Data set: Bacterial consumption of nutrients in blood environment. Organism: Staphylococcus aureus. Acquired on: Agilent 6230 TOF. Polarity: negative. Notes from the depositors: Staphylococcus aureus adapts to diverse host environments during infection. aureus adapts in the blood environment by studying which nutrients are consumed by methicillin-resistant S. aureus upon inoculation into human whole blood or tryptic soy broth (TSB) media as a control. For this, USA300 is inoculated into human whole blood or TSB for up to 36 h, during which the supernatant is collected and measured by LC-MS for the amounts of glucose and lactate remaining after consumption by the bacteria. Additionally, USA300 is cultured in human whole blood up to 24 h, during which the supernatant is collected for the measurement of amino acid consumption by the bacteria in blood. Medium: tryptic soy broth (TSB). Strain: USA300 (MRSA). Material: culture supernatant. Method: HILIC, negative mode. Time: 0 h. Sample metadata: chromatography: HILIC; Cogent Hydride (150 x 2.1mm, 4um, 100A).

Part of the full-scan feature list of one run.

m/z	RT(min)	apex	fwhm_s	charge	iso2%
868.637	8.02	6.2e3	51	-	-
849.374	8.06	9.4e3	14	1	27
464.804	8.07	1.7e4	62	-	-
130.957	8.09	2.9e4	105	-	-
426.234	8.12	3.3e4	24	1	8
296.881	8.14	3.2e4	95	-	-
443.232	8.14	1.3e4	34	1	-
510.205	8.14	9.3e3	33	-	-
632.727	8.14	7.6e3	61	-	-
526.191	8.16	1.3e4	30	1	-
382.841	8.16	8.4e3	64	-	-
1098.561	8.16	7.9e3	52	-	-
438.802	8.16	7.2e3	81	-	-
246.108	8.16	7.1e3	40	-	-
198.945	8.17	9.2e3	116	-	-
442.229	8.19	4.7e4	31	-	-
298.879	8.19	8.7e3	92	-	-
521.325	8.19	8.5e3	91	-	-
218.932	8.22	4.9e4	64	-	-
1038.000	8.22	7.5e3	67	-	-
459.325	8.24	1.5e4	202	-	-
313.096	8.24	1.0e4	12	1	-
454.776	8.24	6.5e3	64	-	-
522.763	8.27	6.7e3	77	-	-
704.303	8.29	2.3e4	49	-	-
370.814	8.29	7.2e3	68	-	-
378.917	8.31	8.2e3	352	-	-
216.097	8.34	2.8e4	35	1	-
705.307	8.34	9.5e3	49	-	-
286.853	8.34	7.6e3	73	-	-
270.879	8.34	6.7e3	100	-	-
220.932	8.37	1.1e4	66	-	-
187.107	8.39	1.3e4	18	-	-
120.927	8.39	1.1e4	94	-	-
202.891	8.39	9.8e3	81	-	-
696.391	8.39	7.2e3	43	1	-
412.218	8.41	2.3e4	33	-	-
505.331	8.42	1.4e4	204	-	-
413.220	8.47	7.0e3	32	-	-
354.840	8.51	7.2e3	86	-	-
